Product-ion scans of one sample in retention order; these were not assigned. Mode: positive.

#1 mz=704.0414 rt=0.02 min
602.0184	5
644.0096	100
645.0092	17
679.9984	3

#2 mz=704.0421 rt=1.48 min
602.0268	5
643.9536	5
644.0114	100
645.0182	19

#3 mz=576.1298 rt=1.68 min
174.0233	31
192.0345	43
210.0445	35
218.0137	79
236.0244	92
254.0349	88
327.1022	44
397.0714	100
398.0741	24
415.0817	93

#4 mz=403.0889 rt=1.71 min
105.0343	17
134.0607	4
180.0410	3
198.0540	2
223.0919	3
224.0311	100
225.0318	10
295.1057	8

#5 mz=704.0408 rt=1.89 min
602.0189	10
603.0386	5
644.0139	100
645.0184	15

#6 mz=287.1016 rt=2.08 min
91.0549	14
97.9923	14
123.0552	34
124.0089	10
151.0478	43
152.0336	31
169.0591	19
242.0788	18
270.0742	31
287.1001	100

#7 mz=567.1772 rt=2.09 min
259.0759	100
260.0810	20
277.0880	94
278.0876	11
303.0659	12
309.0858	8
312.0739	7
344.1312	22
479.1944	7
567.1814	10

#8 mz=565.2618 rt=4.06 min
199.0228	14
311.0826	4
389.2307	100
390.2374	28
391.2300	3
407.2443	6
565.2614	99

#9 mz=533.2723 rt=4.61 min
199.0225	13
217.0343	4
357.2414	83
358.2447	29
359.1884	9
359.2570	23
361.2316	4
399.2551	4
533.2723	100

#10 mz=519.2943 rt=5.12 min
109.1033	7
149.1352	8
157.0135	7
163.0012	13
175.1476	12
181.0109	16
199.0230	100
217.0326	28
285.2559	14
519.2924	67

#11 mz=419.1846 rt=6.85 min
146.9833	6
221.0589	4
285.1111	8
286.1138	2
321.1454	9
419.1844	100

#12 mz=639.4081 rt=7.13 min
283.2612	5
639.4084	100

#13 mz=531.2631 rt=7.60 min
263.0484	2
319.1115	7
320.1129	2
375.1732	17
376.1771	5
377.1812	1
431.2366	4
432.2325	2
488.2964	1
531.2616	100

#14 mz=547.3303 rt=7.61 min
263.0521	8
319.1104	31
320.1156	5
375.1735	100
376.1760	21
431.2362	38
432.2371	12
487.2978	12
509.2800	90
510.2845	17

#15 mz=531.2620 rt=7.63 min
263.0482	3
319.1118	6
320.1124	2
375.1729	18
376.1764	6
377.1808	1
431.2368	4
432.2345	2
487.2999	1
531.2615	100

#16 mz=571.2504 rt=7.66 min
509.2829	7
525.2457	10
531.2626	100
532.2658	31
543.2554	10
544.2602	4
549.2743	4
561.2658	12
562.2698	4
571.2493	12

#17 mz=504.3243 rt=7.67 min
319.1113	61
320.1188	10
375.1732	100
376.1764	33
397.1529	11
431.2350	39
432.2415	14
453.2159	70
487.3005	19
488.3017	11

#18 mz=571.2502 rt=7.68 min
509.2806	5
510.2840	4
525.2460	8
531.2626	100
532.2639	29
533.2703	5
543.2582	10
561.2675	11
562.2704	6
571.2532	12

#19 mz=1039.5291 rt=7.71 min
531.2628	100
532.2641	39
533.2630	5
1039.5276	51

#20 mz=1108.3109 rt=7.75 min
531.2603	13
532.2672	3
622.0294	100
623.0306	14
1027.5026	3
1030.4974	2

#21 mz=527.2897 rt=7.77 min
263.0493	10
319.1094	36
320.1088	8
375.1734	100
376.1763	24
431.2349	34
432.2403	6
487.2960	6
525.2440	7

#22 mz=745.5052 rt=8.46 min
745.4276	5
745.5051	100

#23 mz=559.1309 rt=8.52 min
225.0591	2
559.1317	100

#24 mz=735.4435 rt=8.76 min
184.8905	4
735.4427	100

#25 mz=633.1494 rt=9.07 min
73.0477	1
207.0345	1
224.0650	1
283.0503	1
299.0648	1
355.0715	2
356.0728	2
357.0689	3
358.0684	1
633.1489	100

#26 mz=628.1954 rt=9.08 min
223.0662	48
225.0441	24
266.9985	22
281.0502	23
285.0111	53
299.0609	34
355.0719	100
356.0720	48
357.0692	22
371.1026	26

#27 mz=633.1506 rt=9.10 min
285.0107	4
633.1489	100

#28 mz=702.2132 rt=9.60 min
223.0633	66
225.0454	23
281.0520	25
299.0640	39
342.0172	22
355.0714	100
356.0705	49
357.0692	26
359.0308	32
371.1015	36

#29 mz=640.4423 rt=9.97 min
283.2664	6
311.2941	8
640.4426	100

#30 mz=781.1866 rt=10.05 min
223.0650	2
285.0102	2
299.0637	3
355.0723	4
356.0702	2
357.0681	6
358.0683	2
359.0284	3
371.0987	2
781.1862	100

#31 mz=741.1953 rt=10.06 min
147.0661	26
149.0465	30
167.0567	25
239.0960	31
281.0524	56
299.0630	100
300.0648	29
355.0709	37
359.0305	51
415.0380	32

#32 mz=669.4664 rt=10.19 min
117.9621	5
311.2971	6
669.4651	100

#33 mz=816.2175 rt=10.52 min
149.0471	19
221.0852	19
239.0961	38
281.0518	30
285.0123	20
299.0634	48
355.0721	100
356.0715	40
359.0279	35
415.0360	21

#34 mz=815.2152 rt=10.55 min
149.0442	20
221.0858	24
239.0986	26
281.0530	38
299.0620	51
300.0658	19
355.0710	100
356.0770	25
357.0685	23
415.0390	18

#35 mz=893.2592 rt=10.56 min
223.0652	15
281.0514	16
299.0648	33
341.0187	17
355.0725	100
356.0720	36
357.0659	18
359.0301	17
371.1009	30
429.0866	17

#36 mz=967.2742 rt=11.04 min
299.0624	26
341.0172	19
355.0722	100
356.0714	39
357.0731	22
359.0314	43
371.1024	47
429.0908	58
430.0911	31
445.1194	21

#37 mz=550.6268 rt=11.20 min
107.9670	5
117.9607	6
550.6285	100

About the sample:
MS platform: maXis
Study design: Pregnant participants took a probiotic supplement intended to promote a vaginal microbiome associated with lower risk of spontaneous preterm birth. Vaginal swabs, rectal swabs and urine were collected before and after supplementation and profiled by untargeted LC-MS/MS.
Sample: method: C18 RP-UHPLC, positive, Bruker maXis Impact; run type: blank
Dataset: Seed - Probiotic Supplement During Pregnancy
